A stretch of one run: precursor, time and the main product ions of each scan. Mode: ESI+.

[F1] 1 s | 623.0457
# intense, 20-100%
477.990 / 540.005 / 558.018
# moderate, 5-20%
331.953 / 393.970 / 413.974 / 415.969 / 455.987 / 475.994 / 541.009

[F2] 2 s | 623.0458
# intense, 20-100%
475.994 / 477.989 / 540.006 / 558.017
# moderate, 5-20%
331.952 / 393.970 / 413.975 / 415.972 / 455.987 / 541.010

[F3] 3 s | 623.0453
# intense, 20-100%
475.993 / 477.989 / 540.006 / 558.018
# moderate, 5-20%
331.951 / 393.968 / 413.975 / 415.973 / 455.985 / 541.008

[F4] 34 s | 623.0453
# intense, 20-100%
477.988 / 540.005 / 558.018
# moderate, 5-20%
351.956 / 393.971 / 413.975 / 415.970 / 455.985 / 475.993 / 541.007

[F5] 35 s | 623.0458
# intense, 20-100%
477.989 / 540.006 / 558.017
# moderate, 5-20%
331.954 / 393.969 / 413.978 / 415.974 / 455.988 / 475.993 / 541.008

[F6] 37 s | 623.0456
# intense, 20-100%
393.969 / 477.990 / 540.005 / 558.017
# moderate, 5-20%
331.952 / 413.978 / 415.974 / 455.988 / 475.993 / 541.007

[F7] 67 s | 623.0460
# intense, 20-100%
475.993 / 477.988 / 540.006 / 558.017
# moderate, 5-20%
351.955 / 393.969 / 413.977 / 415.972 / 455.987 / 541.008

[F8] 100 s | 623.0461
# intense, 20-100%
393.969 / 455.986 / 477.989 / 540.006 / 558.017
# moderate, 5-20%
331.953 / 413.976 / 415.975 / 475.995 / 541.008

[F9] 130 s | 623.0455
# intense, 20-100%
475.994 / 477.988 / 540.006 / 558.018
# moderate, 5-20%
289.942 / 393.972 / 413.976 / 415.972 / 455.986 / 541.008

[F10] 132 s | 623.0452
# intense, 20-100%
477.990 / 540.006 / 558.017
# moderate, 5-20%
393.972 / 413.978 / 415.973 / 455.989 / 457.989 / 475.993 / 541.005

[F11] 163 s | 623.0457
# intense, 20-100%
477.988 / 540.006 / 558.016
# moderate, 5-20%
331.951 / 351.959 / 393.969 / 413.977 / 415.968 / 455.986 / 475.993

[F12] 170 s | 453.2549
# intense, 20-100%
120.079 / 233.163 / 261.159 / 445.252
# moderate, 5-20%
86.095 / 121.083 / 175.118 / 201.087 / 234.164 / 262.159

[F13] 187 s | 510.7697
# intense, 20-100%
235.106 / 263.100 / 376.185 / 445.251
# moderate, 5-20%
86.094 / 120.079 / 157.133 / 236.109 / 264.103 / 446.252

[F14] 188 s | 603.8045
# intense, 20-100%
120.079 / 284.087 / 302.097 / 403.161 / 421.172 / 431.153 / 445.252 / 449.166 / 544.236 / 574.294

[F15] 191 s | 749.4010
# intense, 20-100%
233.165 / 258.108 / 261.158 / 289.148 / 315.124 / 332.196 / 418.190 / 461.243 / 489.229 / 575.281

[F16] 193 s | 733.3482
# intense, 20-100%
389.129 / 445.253 / 446.258 / 561.184 / 574.296 / 644.008 / 645.331 / 646.335 / 724.326 / 724.825

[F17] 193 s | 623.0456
# intense, 20-100%
475.990 / 477.989 / 540.006 / 558.016
# moderate, 5-20%
331.952 / 393.970 / 413.976 / 415.971 / 455.984 / 541.008

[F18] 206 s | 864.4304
# intense, 20-100%
263.101 / 376.186 / 418.194 / 447.226 / 489.231 / 576.266 / 602.309 / 633.286 / 690.308 / 846.403

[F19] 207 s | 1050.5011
# intense, 20-100%
418.195 / 489.233 / 544.241 / 562.259 / 602.312 / 633.289 / 634.287 / 762.329 / 819.349 / 876.385

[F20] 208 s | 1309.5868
# intense, 20-100%
602.313 / 921.440 / 1192.469

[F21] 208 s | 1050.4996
# intense, 20-100%
615.276 / 644.008 / 744.316 / 762.337 / 763.338 / 876.370

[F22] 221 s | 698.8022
# intense, 20-100%
120.079 / 177.085 / 324.152 / 644.009
# moderate, 5-20%
178.089 / 207.111 / 235.108 / 236.111 / 382.173 / 497.198

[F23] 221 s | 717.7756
# intense, 20-100%
120.079 / 469.668 / 470.168 / 470.660 / 528.181 / 632.907 / 682.737 / 683.248 / 708.754 / 709.754

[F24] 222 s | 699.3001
# intense, 20-100%
120.080 / 177.084 / 324.155 / 644.010
# moderate, 5-20%
178.086 / 235.109 / 240.131 / 268.126 / 497.192 / 611.244

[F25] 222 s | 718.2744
# intense, 20-100%
469.668 / 470.165 / 527.685 / 528.176 / 584.694 / 622.026 / 682.748 / 702.273 / 709.248 / 711.767

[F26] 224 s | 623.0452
# intense, 20-100%
120.080 / 455.987 / 475.993 / 477.988 / 540.006 / 558.019
# moderate, 5-20%
393.968 / 413.978 / 415.971 / 541.008

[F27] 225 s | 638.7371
# intense, 20-100%
120.078 / 483.152 / 565.190 / 565.688
# moderate, 5-20%
166.082 / 454.141 / 557.187 / 566.199 / 622.025 / 629.712

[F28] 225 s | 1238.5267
# intense, 20-100%
740.282 / 741.294 / 869.330 / 870.331 / 926.352 / 1073.417 / 1074.421 / 1075.430
# moderate, 5-20%
927.361 / 1045.416

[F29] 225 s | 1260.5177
# intense, 20-100%
644.012 / 645.015

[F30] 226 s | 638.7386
# intense, 20-100%
120.079 / 482.658 / 565.192 / 565.693 / 630.217 / 630.712
# moderate, 5-20%
166.083 / 448.140 / 542.680 / 602.022

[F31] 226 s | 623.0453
# intense, 20-100%
120.079 / 477.989 / 540.006 / 558.016
# moderate, 5-20%
166.084 / 393.970 / 413.975 / 415.971 / 455.984 / 475.997

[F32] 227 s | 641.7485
# intense, 20-100%
638.723 / 639.224 / 639.728
# moderate, 5-20%
120.080 / 448.157 / 492.153 / 565.693 / 602.026 / 622.029 / 640.231

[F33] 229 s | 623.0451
# intense, 20-100%
475.994 / 477.987 / 540.006 / 558.015
# moderate, 5-20%
331.952 / 393.971 / 413.976 / 415.971 / 455.985 / 541.013

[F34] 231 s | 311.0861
# intense, 20-100%
92.048 / 108.043 / 156.010 / 156.075
# moderate, 5-20%
99.054 / 127.049 / 154.059 / 155.066 / 173.056 / 230.078

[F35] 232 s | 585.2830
# intense, 20-100%
267.110 / 285.122 / 286.123 / 287.138 / 299.138 / 300.141 / 568.242 / 569.252
# moderate, 5-20%
227.117 / 301.153

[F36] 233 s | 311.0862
# intense, 20-100%
92.048 / 108.043 / 156.009 / 156.075
# moderate, 5-20%
65.038 / 141.051 / 154.059 / 155.067 / 173.057 / 245.102

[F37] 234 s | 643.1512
# intense, 20-100%
333.061
# moderate, 5-20%
334.061 / 602.022
# faint, 0-5%
311.084 / 622.029

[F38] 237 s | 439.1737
# intense, 20-100%
192.078 / 207.089
# moderate, 5-20%
124.075 / 178.063 / 179.073 / 180.077 / 191.068 / 206.080 / 208.097 / 235.097

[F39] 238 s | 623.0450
# intense, 20-100%
393.970 / 477.989 / 540.005 / 558.019
# moderate, 5-20%
331.953 / 413.977 / 415.973 / 455.986 / 475.991 / 541.006

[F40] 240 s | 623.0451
# intense, 20-100%
475.990 / 477.990 / 540.006 / 558.017
# moderate, 5-20%
331.951 / 393.968 / 413.975 / 415.971 / 455.986 / 541.009

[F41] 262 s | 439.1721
# intense, 20-100%
180.079 / 207.090 / 208.094
# moderate, 5-20%
169.049 / 181.081 / 190.064 / 205.076 / 206.082 / 339.159 / 347.092

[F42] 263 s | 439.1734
# intense, 20-100%
207.090
# moderate, 5-20%
180.078 / 190.065 / 192.082 / 206.083 / 208.095 / 235.097 / 243.090
# faint, 0-5%
169.043 / 193.080

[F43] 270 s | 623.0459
# intense, 20-100%
393.967 / 475.992 / 477.989 / 540.005 / 558.016
# moderate, 5-20%
331.952 / 413.974 / 415.970 / 455.984 / 541.009

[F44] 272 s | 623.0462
# intense, 20-100%
477.988 / 540.006 / 558.017
# moderate, 5-20%
351.961 / 393.969 / 413.976 / 415.971 / 455.984 / 475.996 / 541.008

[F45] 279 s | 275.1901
# intense, 20-100%
69.069 / 79.052 / 81.068 / 83.085 / 97.100 / 107.084 / 125.094 / 171.099
# moderate, 5-20%
91.054 / 153.090

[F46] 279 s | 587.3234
# intense, 20-100%
313.131 / 331.141
# moderate, 5-20%
245.069 / 314.133 / 332.144
# faint, 0-5%
209.045 / 227.058 / 315.135 / 333.143 / 349.157

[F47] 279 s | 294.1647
# intense, 20-100%
125.093 / 171.100 / 209.047 / 227.057 / 245.068 / 257.169 / 263.078
# moderate, 5-20%
97.103 / 171.032 / 189.116

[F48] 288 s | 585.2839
# intense, 20-100%
285.122 / 286.128 / 287.138 / 299.137 / 568.244
# moderate, 5-20%
267.112 / 282.110 / 300.142 / 301.154 / 569.248

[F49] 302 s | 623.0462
# intense, 20-100%
477.990 / 540.006 / 558.017
# moderate, 5-20%
331.953 / 393.971 / 413.975 / 415.971 / 455.987 / 475.993 / 541.003

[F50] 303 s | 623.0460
# intense, 20-100%
477.989 / 540.006 / 558.016
# moderate, 5-20%
331.953 / 393.968 / 413.976 / 415.974 / 455.985 / 475.989 / 541.010

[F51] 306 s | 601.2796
# intense, 20-100%
299.138 / 300.142
# moderate, 5-20%
243.113 / 271.143 / 285.124 / 286.125 / 301.151 / 303.130 / 476.218
# faint, 0-5%
284.117

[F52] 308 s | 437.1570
# intense, 20-100%
180.079 / 190.064 / 206.083 / 207.090
# moderate, 5-20%
153.068 / 178.076 / 191.069 / 192.067 / 208.093 / 235.095

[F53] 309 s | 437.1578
# intense, 20-100%
180.079 / 190.064 / 206.082 / 207.090
# moderate, 5-20%
153.068 / 178.075 / 191.069 / 192.068 / 208.093 / 235.096

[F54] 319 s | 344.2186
# intense, 20-100%
328.179 / 329.185
# moderate, 5-20%
162.917 / 237.137 / 271.152 / 301.169 / 302.173 / 330.185

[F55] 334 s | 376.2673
# intense, 20-100%
126.054 / 209.128 / 218.128 / 275.174 / 292.201 / 293.185 / 302.185
# moderate, 5-20%
125.071 / 219.111 / 303.190

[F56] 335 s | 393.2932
# intense, 20-100%
302.185 / 376.259 / 377.259
# moderate, 5-20%
209.127 / 275.175 / 292.201 / 293.188
# faint, 0-5%
218.125 / 276.174 / 303.190

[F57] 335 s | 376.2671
# intense, 20-100%
125.069 / 126.053 / 208.143 / 209.127 / 218.128 / 275.174 / 292.200 / 293.187 / 302.185
# moderate, 5-20%
303.189

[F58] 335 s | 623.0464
# intense, 20-100%
455.987 / 475.995 / 477.987 / 540.006
# moderate, 5-20%
331.955 / 393.970 / 413.976 / 415.972 / 541.010 / 558.018

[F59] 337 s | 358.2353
# intense, 20-100%
342.195 / 343.200
# moderate, 5-20%
233.112 / 237.135 / 238.139 / 303.181
# faint, 0-5%
119.089 / 238.022 / 328.186

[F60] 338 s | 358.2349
# intense, 20-100%
342.195 / 343.202
# moderate, 5-20%
237.135 / 314.176 / 344.206
# faint, 0-5%
221.105 / 251.153 / 287.157 / 328.176 / 346.176

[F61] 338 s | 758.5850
# intense, 20-100%
184.072
# moderate, 5-20%
124.999 / 185.078 / 650.993 / 710.351
# faint, 0-5%
589.007 / 622.020

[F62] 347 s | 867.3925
# intense, 20-100%
453.167
# moderate, 5-20%
453.116 / 454.164 / 455.167
# faint, 0-5%
437.174 / 544.151

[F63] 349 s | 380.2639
# intense, 20-100%
82.063 / 264.266 / 265.271
# moderate, 5-20%
67.052 / 79.055 / 91.053 / 93.068 / 95.071 / 96.079 / 262.252

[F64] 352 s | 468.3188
# intense, 20-100%
104.105 / 184.072
# moderate, 5-20%
86.096 / 124.999 / 185.075
# faint, 0-5%
211.207 / 285.237 / 286.248

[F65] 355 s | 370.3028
# intense, 20-100%
85.027
# moderate, 5-20%
67.051 / 121.102 / 144.100 / 149.133 / 208.901 / 247.930 / 254.924 / 319.961 / 357.223

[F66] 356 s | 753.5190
# intense, 20-100%
184.071
# faint, 0-5%
323.004

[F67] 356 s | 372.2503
# intense, 20-100%
85.028 / 356.212 / 357.211
# moderate, 5-20%
84.957 / 235.124 / 242.144 / 246.913 / 247.931

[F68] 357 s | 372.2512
# intense, 20-100%
356.211 / 357.216
# moderate, 5-20%
328.198
# faint, 0-5%
236.131 / 340.178 / 358.214 / 361.186

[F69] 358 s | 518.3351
# intense, 20-100%
104.106 / 184.072
# moderate, 5-20%
86.096 / 146.981 / 185.074 / 311.254
# faint, 0-5%
80.948 / 121.100 / 124.997 / 166.059

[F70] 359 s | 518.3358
# intense, 20-100%
104.105 / 184.071
# moderate, 5-20%
124.997 / 185.072 / 518.332
# faint, 0-5%
60.081 / 166.059 / 258.110 / 449.272 / 483.225

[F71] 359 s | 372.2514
# intense, 20-100%
356.212 / 357.213
# moderate, 5-20%
58.960 / 206.928 / 251.151 / 328.188 / 330.876 / 358.220

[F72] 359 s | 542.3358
# intense, 20-100%
104.105 / 184.071
# moderate, 5-20%
185.075 / 483.223 / 542.328
# faint, 0-5%
124.996 / 183.098 / 348.885 / 481.228

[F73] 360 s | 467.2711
# intense, 20-100%
261.958 / 279.151

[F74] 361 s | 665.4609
# intense, 20-100%
322.897 / 622.034

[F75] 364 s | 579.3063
# intense, 20-100%
577.392
# moderate, 5-20%
104.105 / 155.008 / 360.924 / 447.185 / 532.271

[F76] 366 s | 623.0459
# intense, 20-100%
477.990 / 540.006 / 558.015
# moderate, 5-20%
393.970 / 413.976 / 415.973 / 455.985 / 475.992 / 541.008 / 621.419

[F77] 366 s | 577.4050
# intense, 20-100%
104.105 / 294.059 / 356.337 / 395.083 / 434.831

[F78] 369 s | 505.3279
# intense, 20-100%
361.273 / 362.273 / 445.234
# moderate, 5-20%
91.053 / 109.101 / 133.093 / 138.097 / 145.102 / 203.178 / 502.284

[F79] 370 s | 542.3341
# intense, 20-100%
146.980 / 184.072 / 337.272 / 483.246
# moderate, 5-20%
86.095 / 104.104 / 109.100 / 338.274 / 359.255 / 484.252

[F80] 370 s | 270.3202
# intense, 20-100%
184.204 / 186.220
# moderate, 5-20%
102.126 / 132.926 / 136.927 / 160.923 / 187.225 / 198.077

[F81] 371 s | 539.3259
# intense, 20-100%
146.981 / 184.072 / 337.275 / 483.248
# moderate, 5-20%
86.096 / 104.106 / 240.099 / 338.278 / 359.253 / 484.250

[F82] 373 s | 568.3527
# intense, 20-100%
184.071
# moderate, 5-20%
86.096 / 124.998 / 146.979 / 185.074 / 507.253 / 508.238
# faint, 0-5%
313.273 / 395.188 / 455.193

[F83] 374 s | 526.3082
# intense, 20-100%
385.275 / 481.231 / 526.307
# moderate, 5-20%
91.051 / 104.103 / 131.085 / 297.164 / 325.279 / 361.274 / 386.273

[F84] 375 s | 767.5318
# intense, 20-100%
104.105 / 340.879 / 483.241 / 484.248 / 520.336 / 542.329

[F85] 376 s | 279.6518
# intense, 20-100%
104.105 / 112.989 / 162.945 / 184.072
# moderate, 5-20%
86.095 / 124.998 / 136.930 / 180.956 / 192.955 / 240.098

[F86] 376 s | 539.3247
# intense, 20-100%
104.106 / 483.247
# moderate, 5-20%
86.095 / 146.981 / 184.072 / 337.273 / 484.253 / 502.329 / 509.775
# faint, 0-5%
510.277

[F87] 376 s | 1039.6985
# intense, 20-100%
520.339 / 521.343
# moderate, 5-20%
104.105 / 184.073 / 522.347 / 542.319
# faint, 0-5%
502.329 / 543.327 / 623.437

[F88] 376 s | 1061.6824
# intense, 20-100%
104.106 / 520.339 / 542.322 / 543.323
# moderate, 5-20%
483.250 / 544.336
# faint, 0-5%
521.342 / 545.343 / 623.439 / 1059.154

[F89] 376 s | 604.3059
# intense, 20-100%
104.105 / 319.193 / 337.206 / 455.186 / 502.263 / 558.289 / 559.291 / 600.873
# moderate, 5-20%
443.183 / 483.253

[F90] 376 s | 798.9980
# intense, 20-100%
104.106 / 542.321
# moderate, 5-20%
184.072 / 483.253 / 520.342 / 539.314 / 539.818 / 540.310 / 543.328 / 544.335

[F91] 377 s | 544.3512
# intense, 20-100%
104.105 / 184.072 / 483.247
# moderate, 5-20%
86.095 / 124.998 / 146.980 / 185.075 / 337.273 / 484.251
# faint, 0-5%
542.320

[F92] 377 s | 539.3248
# intense, 20-100%
104.106 / 184.071 / 483.248
# moderate, 5-20%
484.250 / 502.327
# faint, 0-5%
86.095 / 105.109 / 146.979 / 337.273 / 509.780

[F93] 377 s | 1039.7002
# intense, 20-100%
104.105 / 520.341 / 521.340
# moderate, 5-20%
542.316 / 543.325
# faint, 0-5%
184.071 / 522.351 / 523.342 / 623.442 / 802.924

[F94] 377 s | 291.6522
# intense, 20-100%
104.105 / 112.989 / 162.946 / 180.956 / 184.072
# moderate, 5-20%
86.096 / 124.996 / 136.930 / 192.956 / 210.968

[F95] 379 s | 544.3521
# intense, 20-100%
104.106 / 184.072
# moderate, 5-20%
86.095 / 124.997 / 185.074 / 483.247
# faint, 0-5%
146.981 / 258.112 / 484.252 / 526.325

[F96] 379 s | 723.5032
# intense, 20-100%
104.104 / 472.788 / 630.313

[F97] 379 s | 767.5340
# intense, 20-100%
184.073 / 338.612

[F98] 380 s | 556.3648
# intense, 20-100%
104.104 / 133.085 / 145.119 / 356.847

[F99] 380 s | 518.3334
# intense, 20-100%
104.105 / 146.980 / 184.072 / 313.272 / 459.247
# moderate, 5-20%
85.100 / 86.095 / 257.247 / 314.277 / 460.248

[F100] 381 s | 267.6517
# intense, 20-100%
86.095 / 104.104 / 112.989 / 118.917 / 124.999 / 162.945 / 180.955 / 181.025 / 184.073 / 240.096

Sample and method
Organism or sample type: Homo sapiens
MS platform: maXis
This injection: material: blood serum; clinical group: inflammatory bowel disease
Dataset: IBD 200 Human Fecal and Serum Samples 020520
